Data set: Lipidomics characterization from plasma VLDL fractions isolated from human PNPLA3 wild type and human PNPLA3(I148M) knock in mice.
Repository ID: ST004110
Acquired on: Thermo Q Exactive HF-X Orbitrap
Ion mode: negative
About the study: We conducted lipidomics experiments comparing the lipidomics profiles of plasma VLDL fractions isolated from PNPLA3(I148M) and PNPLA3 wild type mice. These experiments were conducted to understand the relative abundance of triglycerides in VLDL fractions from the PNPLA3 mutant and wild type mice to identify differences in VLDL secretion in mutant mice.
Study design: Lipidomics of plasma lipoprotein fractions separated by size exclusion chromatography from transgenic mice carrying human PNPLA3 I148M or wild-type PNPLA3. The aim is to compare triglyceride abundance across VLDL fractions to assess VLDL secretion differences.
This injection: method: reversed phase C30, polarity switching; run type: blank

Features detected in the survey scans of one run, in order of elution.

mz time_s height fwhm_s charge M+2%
247.9799 1326 1.6e5 6 - -
248.8286 1326 1.5e5 53 - -
229.0503 1326 1.4e5 7 - -
582.5581 1326 1.3e5 9 - -
467.9479 1326 1.1e5 10 - -
986.0296 1326 1.5e5 12 - -
623.6270 1326 1.5e5 23 - -
1667.9641 1326 1.1e5 8 - -
681.6696 1327 1.5e5 14 - -
245.9889 1327 1.5e5 10 - -
595.5946 1327 1.5e5 9 - -
236.9299 1327 1.4e5 8 - -
1128.0094 1327 1.3e5 16 - -
1011.8725 1328 2.2e5 42 - -
877.8601 1328 1.9e5 43 - -
715.6147 1328 1.8e5 39 - -
637.6429 1328 1.6e5 29 - -
483.4249 1328 1.5e5 13 - -
865.8491 1328 1.4e5 7 - -
722.7140 1328 1.3e5 7 - -
893.8820 1328 1.3e5 10 - -
1229.0566 1328 1.1e5 7 - -
665.6241 1329 1.5e5 6 - -
1966.9401 1329 1.3e5 8 - -
285.9675 1329 1.3e5 13 - -
498.4428 1329 1.0e5 10 - -
497.4210 1330 2.5e5 223 - -
490.8590 1330 1.8e5 17 - -
247.7955 1330 1.5e5 11 - -
689.6834 1330 1.2e5 8 - -
851.8419 1330 1.2e5 9 - -
820.8224 1331 2.5e5 41 - -
744.5997 1331 1.7e5 48 - -
329.1585 1331 1.4e5 9 - -
1228.0563 1331 1.1e5 10 - -
805.7973 1331 1.1e5 11 - -
472.9366 1332 1.8e5 30 - -
542.8553 1332 1.2e5 9 - -
485.1622 1332 1.2e5 11 - -
789.7475 1333 1.4e5 9 - -
460.8921 1333 1.1e5 4 - -
250.9645 1333 2.3e5 77 - -
1000.0435 1333 2.0e5 7 - -
278.1109 1333 1.1e5 9 - -
201.1130 1333 1.0e5 8 - -
638.6212 1334 2.2e5 30 - -
494.8530 1334 1.9e5 31 - -
655.6146 1334 1.6e5 43 - -
344.0910 1334 1.5e5 10 - -
386.1303 1334 1.5e5 13 - -
1071.9446 1334 1.4e5 10 - -
876.8854 1334 1.4e5 10 - -
365.1351 1334 1.2e5 8 - -
908.9120 1335 1.9e5 92 - -
300.9762 1335 1.5e5 30 - -
803.7435 1335 1.3e5 11 - -
572.8221 1335 1.2e5 8 - -
656.8865 1336 1.5e5 29 - -
777.7688 1336 9.0e4 10 - -
249.2195 1337 1.7e5 13 - -
757.6482 1337 1.6e5 19 - -
442.8949 1337 1.4e5 18 - -
979.9652 1337 1.2e5 6 - -
558.5035 1337 1.2e5 17 - -
794.7688 1338 2.2e5 44 - -
426.9853 1338 1.8e5 50 - -
342.0531 1338 1.7e5 6 - -
670.6307 1338 1.5e5 28 - -
229.0507 1338 1.5e5 16 - -
247.9800 1338 1.4e5 5 - -
1966.9362 1338 1.4e5 15 - -
345.2636 1338 1.2e5 11 - -
556.8713 1339 1.8e5 112 - -
936.9437 1339 1.5e5 11 - -
727.6502 1339 1.5e5 27 - -
508.8690 1339 1.4e5 9 - -
623.5603 1339 1.4e5 10 - -
633.6214 1339 1.3e5 5 - -
829.8761 1339 1.3e5 8 - -
815.8610 1339 1.2e5 10 - -
748.6850 1339 1.1e5 10 - -
269.1399 1339 1.1e5 19 - -
975.9707 1340 1.6e5 22 - -
903.9131 1340 1.8e5 7 - -
467.9483 1340 1.7e5 6 - -
329.1585 1340 1.5e5 26 - -
369.3378 1340 8.0e4 10 - -
249.2130 1341 2.1e5 23 - -
313.0466 1341 1.7e5 40 - -
609.6099 1341 1.4e5 10 - -
401.3262 1341 1.2e5 12 - -
333.9385 1341 1.0e5 7 - -
224.8616 1342 2.5e5 23 - -
522.9114 1342 1.8e5 99 - -
747.6814 1342 1.6e5 33 - -
1143.9640 1342 1.4e5 14 - -
597.5733 1342 1.4e5 10 - -
212.9877 1342 1.2e5 14 - -
371.1690 1342 1.1e5 7 - -
300.0817 1342 1.1e5 13 - -
221.9996 1342 1.0e5 9 - -
822.8004 1343 2.1e5 50 - -
249.2191 1343 1.9e5 7 - -
850.8319 1343 1.1e5 8 - -
873.8400 1343 9.9e4 10 - -
515.4562 1343 9.6e4 10 - -
586.5350 1344 1.6e5 20 - -
675.6684 1344 8.6e4 6 - -
737.5828 1345 2.4e5 74 - -
229.0375 1345 1.4e5 24 - -
693.6556 1345 1.3e5 5 - -
801.8453 1346 1.7e5 57 - -
661.6520 1346 1.5e5 9 - -
314.1090 1346 1.5e5 23 - -
383.3536 1346 1.4e5 10 - -
236.9301 1346 1.3e5 5 - -
239.1292 1346 1.2e5 10 - -
469.4267 1347 1.5e5 26 - -
378.9188 1347 1.0e5 9 - -
286.1163 1347 1.0e5 8 - -
224.8652 1348 2.3e5 12 - -
292.0903 1348 1.8e5 44 - -
367.9072 1348 1.5e5 11 - -
264.9345 1348 1.3e5 9 - -
504.8768 1348 1.3e5 16 - -
317.2322 1348 1.1e5 6 - -
746.7850 1348 1.1e5 17 - -
245.9890 1349 1.6e5 3 - -
805.8007 1349 1.4e5 9 - -
665.6754 1349 1.4e5 30 - -
532.9325 1349 9.6e4 7 - -
879.8751 1350 1.9e5 18 - -
931.9452 1350 1.7e5 5 - -
893.8820 1350 1.6e5 10 - -
595.5294 1350 1.5e5 9 - -
284.9430 1350 1.5e5 18 - -
719.5881 1350 1.5e5 17 - -
749.7377 1350 1.5e5 41 - -
490.8590 1350 1.4e5 27 - -
1036.0268 1350 1.3e5 7 - -
498.4431 1350 1.0e5 8 - -
681.6692 1351 1.2e5 20 - -
685.5899 1351 9.1e4 10 - -
1042.9152 1352 1.6e5 25 - -
247.7953 1352 1.5e5 11 - -
278.1111 1352 1.2e5 10 - -
486.9520 1352 1.2e5 9 - -
317.0969 1352 1.2e5 14 - -
314.9529 1352 1.2e5 10 - -
428.1018 1353 1.9e5 32 - -
763.6063 1353 1.4e5 22 - -
829.8777 1353 1.4e5 12 - -
793.6307 1353 1.3e5 9 - -
951.9343 1353 9.8e4 7 - -
963.9701 1353 2.3e5 95 - -
773.8135 1353 2.3e5 201 - -
992.0021 1353 1.5e5 30 - -
639.6242 1353 1.5e5 42 - -
850.8310 1353 1.2e5 6 - -
530.4707 1353 1.0e5 10 - -
854.9621 1354 1.7e5 25 - -
1229.0578 1354 1.6e5 22 - -
588.8357 1354 1.5e5 35 - -
787.8294 1355 2.0e5 25 - -
231.1103 1355 1.2e5 4 - -
232.9318 1356 1.6e5 19 - -
805.7985 1356 1.3e5 8 - -
689.6839 1356 1.2e5 7 - -
213.0990 1356 1.2e5 11 - -
1100.9765 1356 1.1e5 5 - -
566.8925 1356 9.9e4 14 - -
1200.0235 1357 1.9e5 83 - -
903.9131 1357 1.8e5 15 - -
637.6426 1357 1.5e5 26 - -
511.4369 1357 1.4e5 27 - -
623.6261 1357 1.3e5 6 - -
792.7909 1358 2.4e5 33 - -
472.9365 1358 2.2e5 30 - -
745.7820 1358 2.2e5 31 - -
230.0976 1358 1.9e5 96 - -
294.1794 1358 1.8e5 35 - -
815.8608 1358 1.8e5 67 - -
1184.0702 1358 1.8e5 47 - -
694.6836 1358 1.5e5 29 - -
933.9237 1358 1.4e5 26 - -
301.5252 1358 1.4e5 16 - -
1239.1331 1358 1.3e5 17 - -
341.1581 1358 1.1e5 8 - -
383.3535 1359 1.9e5 5 - -
1172.9959 1359 1.5e5 30 - -
964.9750 1359 1.3e5 9 - -
1144.9654 1359 1.2e5 16 - -
505.9042 1359 1.0e5 8 - -
257.1255 1359 1.0e5 12 - -
289.2010 1359 9.0e4 6 - -
1201.0262 1360 2.1e5 46 - -
865.8489 1360 2.0e5 26 - -
948.9417 1360 1.8e5 50 - -
625.6052 1360 1.3e5 12 - -
979.9632 1360 1.2e5 3 - -
369.3381 1360 1.1e5 9 - -
1001.0475 1360 1.5e5 13 - -
661.6521 1360 1.3e5 10 - -
472.9104 1360 1.3e5 8 - -
201.1131 1360 1.2e5 6 - -
558.5033 1360 1.1e5 22 - -
399.9603 1361 2.1e5 34 - -
534.8676 1361 1.1e5 9 - -
414.1251 1362 2.0e5 25 - -
224.8652 1362 1.8e5 8 - -
286.0272 1362 1.6e5 8 - -
829.8773 1362 1.6e5 13 - -
748.6217 1362 1.6e5 16 - -
739.7154 1362 1.5e5 8 - -
400.1089 1362 1.4e5 11 - -
777.7691 1362 1.3e5 20 - -
595.5292 1362 1.3e5 9 - -
467.9482 1362 1.2e5 20 - -
421.9428 1362 1.0e5 10 - -
851.8436 1363 1.9e5 23 - -
344.0911 1363 1.6e5 25 - -
204.9700 1363 1.5e5 40 - -
212.9877 1363 1.4e5 24 - -
936.9443 1363 1.4e5 9 - -
1966.9371 1363 1.3e5 19 - -
878.8638 1363 1.2e5 10 - -
276.1040 1363 1.1e5 7 - -
279.1213 1363 9.0e4 5 - -
931.9435 1364 1.9e5 15 - -
651.6591 1364 1.5e5 90 - -
639.5621 1364 1.5e5 30 - -
542.8552 1364 1.1e5 10 - -
361.1488 1364 1.0e5 9 - -
875.8809 1365 2.2e5 76 - -
843.8922 1365 1.4e5 10 - -
979.9643 1365 1.3e5 3 - -
466.9449 1365 1.2e5 9 - -
260.8525 1365 9.9e4 8 - -
526.4545 1365 9.6e4 6 - -
930.9700 1366 2.5e5 68 - -
710.6474 1366 2.1e5 57 - -
315.0820 1366 1.2e5 14 - -
241.0947 1367 1.7e5 94 - -
905.8917 1367 2.5e5 50 - -
1229.0573 1367 1.9e5 40 - -
1201.0266 1367 1.8e5 23 - -
284.9429 1367 1.4e5 4 - -
329.1587 1367 1.3e5 10 - -
1007.9974 1367 1.2e5 5 - -
287.0699 1367 1.2e5 18 - -
1172.9950 1368 2.5e5 10 - -
300.9763 1368 1.3e5 12 - -
670.6327 1368 1.2e5 9 - -
744.5995 1369 2.4e5 19 - -
1143.9617 1369 1.4e5 30 - -
342.0535 1369 1.2e5 14 - -
522.9116 1370 2.0e5 16 - -
793.6306 1370 1.7e5 8 - -
285.9675 1370 1.4e5 25 - -
728.6043 1370 1.3e5 21 - -
1128.0091 1371 2.4e5 50 1 -
695.6898 1371 1.5e5 13 - -
774.8172 1371 1.5e5 4 - -
1029.0804 1371 1.2e5 6 - -
515.4572 1371 9.5e4 8 - -
249.0099 1372 1.9e5 9 - -
567.4984 1372 1.8e5 30 - -
1001.0478 1372 1.5e5 7 - -
229.0506 1372 1.4e5 22 - -
274.9768 1372 1.3e5 31 - -
511.4555 1372 1.1e5 13 - -
694.6826 1372 1.1e5 10 - -
485.1626 1372 1.1e5 10 - -
548.8833 1372 1.1e5 4 - -
975.9696 1373 2.2e5 32 1 -
625.6052 1373 1.4e5 7 - -
469.4269 1373 1.4e5 8 - -
715.6142 1373 1.1e5 10 - -
1028.0763 1373 2.4e5 36 - -
837.8184 1373 2.0e5 80 - -
1228.0553 1373 1.8e5 34 - -
851.8428 1373 1.7e5 20 - -
876.8855 1373 1.7e5 38 - -
249.1182 1373 1.6e5 38 - -
685.5907 1373 1.6e5 10 - -
719.5880 1373 1.6e5 6 - -
204.9700 1373 1.5e5 23 - -
904.9180 1373 1.5e5 10 - -
262.9898 1373 1.3e5 12 - -
221.9995 1373 1.1e5 16 - -
278.1110 1373 1.1e5 20 - -
698.6617 1373 9.2e4 11 - -
456.8981 1374 2.1e5 103 - -
627.5825 1374 1.7e5 37 - -
229.0375 1374 1.5e5 14 - -
212.9109 1374 1.1e5 5 - -
304.1266 1374 1.1e5 4 - -
264.9346 1375 1.6e5 23 - -
1238.1290 1375 1.6e5 24 - -
269.1403 1375 1.4e5 6 - -
572.8229 1375 1.4e5 14 - -
367.9073 1375 1.1e5 10 - -
1144.9643 1376 1.6e5 33 - -
554.5054 1376 1.5e5 29 - -
639.5620 1376 1.1e5 8 - -
345.2637 1377 1.6e5 17 - -
1012.8761 1377 1.4e5 4 - -
248.8302 1377 1.4e5 8 - -
642.5985 1377 1.3e5 12 - -
1257.0880 1378 1.4e5 8 - -
829.8765 1378 1.3e5 17 - -
318.0856 1378 1.0e5 9 - -
1064.0610 1378 9.7e4 8 - -
781.7556 1379 2.4e5 75 - -
584.8415 1379 1.5e5 10 - -
1171.9925 1380 2.3e5 67 - -
399.9600 1380 1.7e5 35 - -
865.8489 1380 1.4e5 6 - -
588.8361 1380 1.4e5 36 - -
773.6427 1380 1.3e5 12 - -
248.7752 1380 1.3e5 8 - -
683.6458 1380 1.2e5 12 - -
1070.1216 1380 9.4e4 8 - -
1211.1022 1380 2.0e5 184 - -
848.8536 1380 1.9e5 70 - -
492.8564 1380 1.9e5 186 - -
1001.0483 1380 1.8e5 18 - -
1165.9895 1380 1.7e5 51 - -
247.9800 1380 1.5e5 10 - -
1256.0850 1380 1.4e5 15 - -
556.8711 1380 1.3e5 23 - -
854.9624 1381 2.0e5 118 - -
586.5344 1381 1.7e5 18 - -
833.8303 1381 1.3e5 10 - -
485.1618 1381 1.2e5 8 - -
470.9132 1381 1.1e5 9 - -
460.8920 1382 1.2e5 16 - -
739.7150 1382 1.1e5 7 - -
469.4267 1384 2.0e5 10 - -
931.9450 1384 1.8e5 7 - -
246.9775 1384 1.6e5 148 - -
244.1067 1384 1.5e5 65 - -
542.8553 1384 1.4e5 6 - -
317.0971 1384 1.2e5 14 - -
731.7655 1385 1.2e5 6 - -
665.6748 1385 1.1e5 11 - -
301.5237 1385 9.8e4 6 - -
715.6148 1386 1.7e5 22 - -
656.9487 1386 1.1e5 16 - -
212.9877 1386 8.7e4 4 - -
710.6486 1386 2.2e5 4 - -
506.8726 1386 1.9e5 27 - -
226.9656 1386 1.8e5 42 - -
951.9343 1386 1.3e5 14 - -
508.8683 1386 1.2e5 8 - -
1966.9366 1386 1.2e5 16 - -
384.0835 1387 1.6e5 38 - -
693.7074 1387 1.3e5 10 - -
317.2321 1387 1.2e5 23 - -
776.7158 1387 9.6e4 10 - -
1042.9147 1388 1.6e5 64 - -
638.6200 1388 1.6e5 5 - -
959.9761 1388 1.4e5 18 - -
467.9482 1388 1.3e5 30 - -
584.8414 1388 1.2e5 18 - -
679.6907 1388 1.2e5 23 - -
278.1110 1388 1.1e5 19 - -
848.8536 1389 1.8e5 18 - -
1239.1333 1389 1.6e5 16 - -
342.0535 1389 9.8e4 6 - -
964.9738 1390 1.8e5 25 - -
637.5956 1391 2.2e5 23 - -
979.9645 1391 1.6e5 18 - -
248.8306 1391 1.6e5 6 - -
904.9173 1391 1.5e5 17 - -
247.7952 1391 1.3e5 29 - -
522.9118 1391 1.3e5 16 - -
313.0465 1391 1.1e5 14 - -
936.9440 1392 1.5e5 10 - -
367.9070 1392 1.5e5 40 - -
655.6141 1392 1.3e5 8 - -
341.1584 1392 1.3e5 14 - -
212.9106 1392 8.6e4 7 - -
1011.8725 1393 2.2e5 58 - -
879.8749 1393 2.0e5 51 - -
218.0780 1393 1.8e5 66 - -
345.2638 1393 1.6e5 15 - -
384.9492 1393 1.5e5 20 - -
1202.0256 1393 1.5e5 20 - -
610.5687 1393 1.5e5 8 - -
300.9759 1393 1.4e5 27 - -
456.4150 1393 1.4e5 32 - -
639.6242 1393 1.2e5 4 - -
301.5260 1393 1.1e5 15 - -
514.9218 1393 2.1e5 58 - -
248.8950 1393 2.0e5 5 - -
973.0168 1393 1.9e5 72 - -
627.5826 1393 1.7e5 25 - -
273.1206 1393 1.5e5 41 - -
1065.9976 1393 1.2e5 8 - -
